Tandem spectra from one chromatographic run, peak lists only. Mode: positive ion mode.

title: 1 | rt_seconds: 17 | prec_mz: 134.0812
| mass/charge | norm. int. |
| :-: | :-: |
| 74.0602 | 4 |
| 92.0250 | 17 |
| 94.0392 | 6 |
| 109.0515 | 6 |
| 119.0352 | 100 |
| 120.0376 | 5 |
//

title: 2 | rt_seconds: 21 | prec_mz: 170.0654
| mass/charge | norm. int. |
| :-: | :-: |
| 95.0611 | 22 |
| 96.0671 | 6 |
| 105.0015 | 5 |
| 119.0347 | 33 |
| 122.0660 | 5 |
| 125.0730 | 11 |
| 136.0612 | 100 |
| 137.0606 | 10 |
//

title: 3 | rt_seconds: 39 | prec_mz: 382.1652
| mass/charge | norm. int. |
| :-: | :-: |
| 84.9611 | 9 |
| 138.0206 | 4 |
| 156.0337 | 6 |
| 174.0448 | 5 |
| 184.0280 | 100 |
| 185.0314 | 9 |
| 192.0532 | 4 |
| 202.0389 | 100 |
| 220.0489 | 32 |
| 283.0967 | 13 |
| 301.1058 | 6 |
//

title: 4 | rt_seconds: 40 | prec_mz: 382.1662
| mass/charge | norm. int. |
| :-: | :-: |
| 84.9604 | 11 |
| 138.0212 | 9 |
| 156.0337 | 18 |
| 166.0856 | 4 |
| 174.0435 | 15 |
| 184.0278 | 85 |
| 185.0403 | 6 |
| 192.0549 | 8 |
| 202.0382 | 100 |
| 220.0489 | 31 |
| 283.0950 | 26 |
//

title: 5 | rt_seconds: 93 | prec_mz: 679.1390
| mass/charge | norm. int. |
| :-: | :-: |
| 136.0626 | 38 |
| 137.0647 | 9 |
| 163.0396 | 5 |
| 192.0190 | 6 |
| 200.9878 | 10 |
| 218.9985 | 8 |
| 220.0149 | 42 |
| 221.0122 | 5 |
| 238.0241 | 26 |
| 246.9967 | 7 |
| 265.0058 | 6 |
| 298.0970 | 26 |
| 299.0994 | 10 |
| 300.0938 | 7 |
| 354.0561 | 6 |
| 382.0497 | 100 |
| 383.0510 | 10 |
| 384.0500 | 11 |
| 400.0569 | 62 |
| 401.0625 | 12 |
| 402.0571 | 5 |
| 471.0967 | 6 |
//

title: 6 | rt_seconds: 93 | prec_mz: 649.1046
| mass/charge | norm. int. |
| :-: | :-: |
| 136.0618 | 15 |
| 207.9942 | 11 |
| 237.9856 | 69 |
| 250.0010 | 18 |
| 255.9914 | 11 |
| 262.0035 | 44 |
| 264.0197 | 15 |
| 298.0955 | 13 |
| 304.0118 | 17 |
| 323.0435 | 13 |
| 325.0385 | 100 |
| 343.0467 | 33 |
| 352.0160 | 49 |
| 353.0284 | 12 |
| 370.0298 | 18 |
| 400.0195 | 40 |
| 424.0352 | 23 |
| 487.0720 | 95 |
| 488.0685 | 33 |
| 489.0650 | 14 |
| 514.0499 | 14 |
| 649.1046 | 36 |
//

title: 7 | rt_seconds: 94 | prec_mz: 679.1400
| mass/charge | norm. int. |
| :-: | :-: |
| 136.0619 | 26 |
| 137.0663 | 6 |
| 192.0171 | 8 |
| 200.9918 | 9 |
| 219.0010 | 18 |
| 220.0142 | 50 |
| 221.0176 | 6 |
| 237.0120 | 6 |
| 238.0271 | 30 |
| 246.9964 | 6 |
| 265.0047 | 6 |
| 283.0178 | 6 |
| 298.0964 | 22 |
| 299.1053 | 11 |
| 300.0934 | 8 |
| 336.0444 | 5 |
| 354.0579 | 5 |
| 382.0507 | 100 |
| 383.0529 | 20 |
| 400.0607 | 88 |
| 401.0649 | 12 |
| 471.0962 | 6 |
//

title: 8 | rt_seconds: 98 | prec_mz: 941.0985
| mass/charge | norm. int. |
| :-: | :-: |
| 320.0795 | 100 |
| 321.0803 | 18 |
| 322.0779 | 6 |
| 644.0056 | 29 |
| 645.0139 | 4 |
//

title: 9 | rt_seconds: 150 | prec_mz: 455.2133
| mass/charge | norm. int. |
| :-: | :-: |
| 59.0175 | 4 |
| 102.0549 | 5 |
| 116.0706 | 18 |
| 136.0607 | 5 |
| 166.0518 | 6 |
| 167.0817 | 5 |
| 195.0756 | 60 |
| 196.0789 | 9 |
| 215.1367 | 4 |
| 223.0725 | 100 |
| 224.0737 | 14 |
| 294.1453 | 11 |
| 322.1410 | 11 |
//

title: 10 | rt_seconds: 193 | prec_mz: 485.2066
| mass/charge | norm. int. |
| :-: | :-: |
| 84.0429 | 7 |
| 110.0697 | 10 |
| 116.0707 | 15 |
| 120.0820 | 7 |
| 129.1032 | 9 |
| 136.0747 | 8 |
| 146.0607 | 6 |
| 157.0956 | 13 |
| 169.1349 | 9 |
| 185.0972 | 7 |
| 187.1445 | 6 |
| 195.0776 | 25 |
| 196.0763 | 7 |
| 201.1246 | 7 |
| 213.1605 | 8 |
| 223.0709 | 64 |
| 224.0736 | 11 |
| 227.1063 | 8 |
| 284.1611 | 9 |
| 294.1449 | 11 |
| 482.2646 | 100 |
| 483.2665 | 30 |
//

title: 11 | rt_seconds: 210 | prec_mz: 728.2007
| mass/charge | norm. int. |
| :-: | :-: |
| 102.0558 | 4 |
| 131.0495 | 12 |
| 133.0313 | 6 |
| 158.0640 | 5 |
| 161.0603 | 5 |
| 163.0734 | 18 |
| 165.0184 | 8 |
| 176.0728 | 11 |
| 179.0347 | 5 |
| 180.0784 | 5 |
| 192.0735 | 4 |
| 204.0684 | 18 |
| 206.0835 | 8 |
| 223.0244 | 5 |
| 231.0313 | 10 |
| 249.0356 | 5 |
| 271.0965 | 6 |
| 380.0782 | 5 |
| 459.1109 | 4 |
| 477.1229 | 8 |
| 710.1856 | 6 |
| 728.1977 | 100 |
//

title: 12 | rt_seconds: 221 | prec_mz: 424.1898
| mass/charge | norm. int. |
| :-: | :-: |
| 124.0755 | 13 |
| 180.1019 | 100 |
| 181.1060 | 14 |
| 303.1690 | 12 |
//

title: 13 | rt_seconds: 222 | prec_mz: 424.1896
| mass/charge | norm. int. |
| :-: | :-: |
| 124.0766 | 15 |
| 138.0906 | 5 |
| 180.1015 | 100 |
| 181.1063 | 14 |
| 303.1690 | 11 |
| 304.1710 | 6 |
//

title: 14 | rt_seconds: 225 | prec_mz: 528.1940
| mass/charge | norm. int. |
| :-: | :-: |
| 70.0660 | 4 |
| 180.1005 | 5 |
| 214.9531 | 11 |
| 353.1789 | 5 |
| 409.1388 | 5 |
| 427.1502 | 4 |
| 469.1567 | 7 |
| 485.1536 | 5 |
| 487.1662 | 48 |
| 488.1758 | 14 |
| 489.1699 | 5 |
| 503.1591 | 10 |
| 505.1779 | 100 |
| 506.1795 | 32 |
| 507.1791 | 15 |
| 523.1898 | 4 |
//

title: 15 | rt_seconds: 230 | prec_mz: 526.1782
| mass/charge | norm. int. |
| :-: | :-: |
| 369.1732 | 5 |
| 387.1851 | 10 |
| 405.1968 | 6 |
| 423.2050 | 4 |
| 467.1414 | 4 |
| 485.1513 | 55 |
| 486.1554 | 15 |
| 487.1572 | 4 |
| 503.1634 | 100 |
| 504.1648 | 25 |
| 505.1644 | 8 |
| 521.1709 | 6 |
//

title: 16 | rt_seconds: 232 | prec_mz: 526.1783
| mass/charge | norm. int. |
| :-: | :-: |
| 180.1029 | 6 |
| 351.1687 | 4 |
| 369.1762 | 6 |
| 387.1853 | 11 |
| 405.1971 | 13 |
| 423.2096 | 5 |
| 467.1422 | 9 |
| 485.1511 | 59 |
| 486.1558 | 14 |
| 487.1526 | 6 |
| 503.1619 | 100 |
| 504.1653 | 22 |
| 521.1694 | 9 |
//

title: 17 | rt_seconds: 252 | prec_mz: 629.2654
| mass/charge | norm. int. |
| :-: | :-: |
| 180.1035 | 8 |
| 343.1660 | 89 |
| 344.1700 | 16 |
| 365.1452 | 6 |
| 381.1154 | 34 |
| 382.1190 | 16 |
| 383.1222 | 8 |
| 399.1243 | 52 |
| 400.1306 | 13 |
| 401.1430 | 8 |
| 462.2029 | 6 |
| 505.1848 | 7 |
| 506.1953 | 71 |
| 507.2006 | 24 |
| 508.2042 | 6 |
| 524.2056 | 11 |
| 591.3177 | 39 |
| 592.3184 | 12 |
| 613.2971 | 6 |
| 622.0233 | 8 |
| 626.3499 | 6 |
| 629.2642 | 100 |
//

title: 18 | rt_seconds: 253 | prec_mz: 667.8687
| mass/charge | norm. int. |
| :-: | :-: |
| 70.0656 | 7 |
| 169.1349 | 10 |
| 183.1492 | 6 |
| 211.1463 | 9 |
| 214.1180 | 5 |
| 229.1549 | 100 |
| 230.1595 | 12 |
| 308.1952 | 5 |
| 388.1469 | 4 |
| 407.2677 | 4 |
| 425.2708 | 4 |
//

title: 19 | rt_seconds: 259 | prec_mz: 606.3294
| mass/charge | norm. int. |
| :-: | :-: |
| 166.0873 | 19 |
| 180.1013 | 59 |
| 299.1403 | 22 |
| 301.1534 | 24 |
| 303.1411 | 12 |
| 303.1697 | 30 |
| 358.1765 | 100 |
| 359.1760 | 23 |
| 404.1968 | 8 |
| 441.1643 | 8 |
| 443.2107 | 14 |
| 445.2029 | 9 |
| 462.2043 | 7 |
| 463.2067 | 13 |
| 464.2205 | 37 |
| 465.2185 | 12 |
| 480.2157 | 15 |
| 481.2346 | 12 |
| 482.2314 | 46 |
| 483.2338 | 16 |
| 587.2877 | 10 |
| 606.3264 | 74 |
//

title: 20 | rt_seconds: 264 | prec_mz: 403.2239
| mass/charge | norm. int. |
| :-: | :-: |
| 158.0986 | 7 |
| 159.1165 | 8 |
| 176.1069 | 23 |
| 180.1008 | 25 |
| 192.1038 | 6 |
| 199.1500 | 7 |
| 200.1065 | 22 |
| 209.1329 | 6 |
| 218.1167 | 20 |
| 227.1417 | 10 |
| 235.1245 | 7 |
| 236.1282 | 60 |
| 237.1305 | 10 |
| 239.1428 | 6 |
| 259.1208 | 7 |
| 260.1271 | 7 |
| 276.0884 | 7 |
| 278.1391 | 100 |
| 279.1417 | 16 |
| 280.1171 | 10 |
| 351.2310 | 6 |
| 369.2383 | 8 |
//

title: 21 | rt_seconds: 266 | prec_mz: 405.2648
| mass/charge | norm. int. |
| :-: | :-: |
| 119.0875 | 4 |
| 124.0768 | 6 |
| 145.1012 | 4 |
| 159.1185 | 4 |
| 170.0917 | 8 |
| 171.1141 | 4 |
| 176.1075 | 22 |
| 180.1026 | 32 |
| 192.1023 | 10 |
| 200.1082 | 16 |
| 218.1176 | 27 |
| 219.1196 | 8 |
| 227.1421 | 6 |
| 235.1165 | 12 |
| 236.1284 | 73 |
| 237.1291 | 8 |
| 241.1271 | 7 |
| 278.1385 | 100 |
| 279.1421 | 18 |
| 351.2360 | 7 |
| 353.2488 | 6 |
| 405.2628 | 4 |
//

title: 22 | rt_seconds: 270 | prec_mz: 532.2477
| mass/charge | norm. int. |
| :-: | :-: |
| 124.0757 | 10 |
| 162.0905 | 6 |
| 180.1020 | 100 |
| 181.1044 | 11 |
| 206.0835 | 5 |
| 303.1702 | 32 |
| 304.1739 | 7 |
//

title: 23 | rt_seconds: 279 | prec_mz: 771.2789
| mass/charge | norm. int. |
| :-: | :-: |
| 166.0855 | 15 |
| 180.1028 | 10 |
| 291.1733 | 5 |
| 303.1725 | 8 |
| 330.0958 | 48 |
| 331.1030 | 10 |
| 357.1478 | 7 |
| 445.0960 | 4 |
| 449.0888 | 8 |
| 451.1116 | 6 |
| 463.1065 | 4 |
| 480.2165 | 5 |
| 481.1243 | 5 |
| 628.1697 | 6 |
| 646.1932 | 100 |
| 647.1954 | 49 |
| 648.2076 | 8 |
//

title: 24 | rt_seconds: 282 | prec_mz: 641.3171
| mass/charge | norm. int. |
| :-: | :-: |
| 124.0768 | 14 |
| 166.0874 | 9 |
| 180.1026 | 100 |
| 181.1049 | 14 |
| 206.0813 | 42 |
| 280.1187 | 11 |
| 301.1548 | 24 |
| 303.1710 | 55 |
| 304.1717 | 17 |
| 308.1132 | 84 |
| 309.1193 | 15 |
| 398.2068 | 34 |
| 399.2095 | 14 |
| 413.1676 | 11 |
| 429.1660 | 16 |
| 431.1811 | 21 |
| 432.1800 | 9 |
| 498.2226 | 8 |
| 514.2031 | 11 |
| 515.2047 | 8 |
| 516.2245 | 9 |
| 517.2198 | 11 |
//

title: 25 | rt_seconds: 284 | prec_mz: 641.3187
| mass/charge | norm. int. |
| :-: | :-: |
| 180.1021 | 94 |
| 181.1056 | 18 |
| 206.0807 | 33 |
| 208.0985 | 15 |
| 273.1595 | 15 |
| 280.1168 | 16 |
| 289.1371 | 17 |
| 301.1525 | 16 |
| 303.1685 | 52 |
| 304.1743 | 15 |
| 308.1125 | 100 |
| 333.1263 | 19 |
| 373.1211 | 25 |
| 374.1253 | 19 |
| 390.1259 | 21 |
| 391.1329 | 17 |
| 398.2084 | 55 |
| 399.2138 | 15 |
| 498.2112 | 24 |
| 514.2008 | 22 |
| 516.2352 | 20 |
| 639.2859 | 23 |
//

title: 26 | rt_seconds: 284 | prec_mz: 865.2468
| mass/charge | norm. int. |
| :-: | :-: |
| 166.0877 | 4 |
| 303.1707 | 5 |
| 660.2072 | 100 |
| 661.2123 | 37 |
| 662.2129 | 10 |
//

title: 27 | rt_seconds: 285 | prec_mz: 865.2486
| mass/charge | norm. int. |
| :-: | :-: |
| 180.1024 | 5 |
| 291.1696 | 5 |
| 303.1709 | 5 |
| 330.0978 | 5 |
| 660.2073 | 100 |
| 661.2129 | 40 |
| 662.2115 | 12 |
| 783.2771 | 7 |
//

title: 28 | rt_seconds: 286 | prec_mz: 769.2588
| mass/charge | norm. int. |
| :-: | :-: |
| 302.1069 | 8 |
| 303.1104 | 8 |
| 303.1666 | 6 |
| 328.0801 | 28 |
| 329.0916 | 9 |
| 330.0977 | 96 |
| 331.1000 | 16 |
| 332.1036 | 5 |
| 358.0935 | 16 |
| 427.1840 | 5 |
| 453.1678 | 43 |
| 454.1641 | 12 |
| 480.1254 | 15 |
| 481.1310 | 6 |
| 481.1619 | 8 |
| 627.1787 | 11 |
| 628.1639 | 6 |
| 644.1741 | 10 |
| 645.1846 | 18 |
| 646.1890 | 37 |
| 647.1960 | 9 |
| 769.2593 | 100 |
//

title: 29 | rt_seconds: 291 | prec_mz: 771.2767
| mass/charge | norm. int. |
| :-: | :-: |
| 166.0866 | 10 |
| 330.0977 | 14 |
| 646.1916 | 100 |
| 647.1949 | 40 |
| 648.1976 | 9 |
//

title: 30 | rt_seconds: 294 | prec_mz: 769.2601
| mass/charge | norm. int. |
| :-: | :-: |
| 166.0858 | 6 |
| 301.1626 | 6 |
| 303.1125 | 5 |
| 309.1761 | 6 |
| 328.0832 | 32 |
| 329.0824 | 11 |
| 330.0971 | 100 |
| 331.1034 | 22 |
| 358.0911 | 19 |
| 359.0956 | 8 |
| 427.1792 | 7 |
| 453.1725 | 26 |
| 454.1678 | 11 |
| 480.1276 | 8 |
| 481.1318 | 10 |
| 627.1759 | 10 |
| 628.1855 | 7 |
| 644.1766 | 11 |
| 645.1924 | 18 |
| 646.1878 | 52 |
| 647.1921 | 22 |
| 769.2624 | 72 |
//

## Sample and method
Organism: Acinonyx jubatus
Mass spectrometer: maXis
This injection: health: unhealthy; method: C18 positive ESI maXis; treatment: original diet (Special Beef); material: feces
Study: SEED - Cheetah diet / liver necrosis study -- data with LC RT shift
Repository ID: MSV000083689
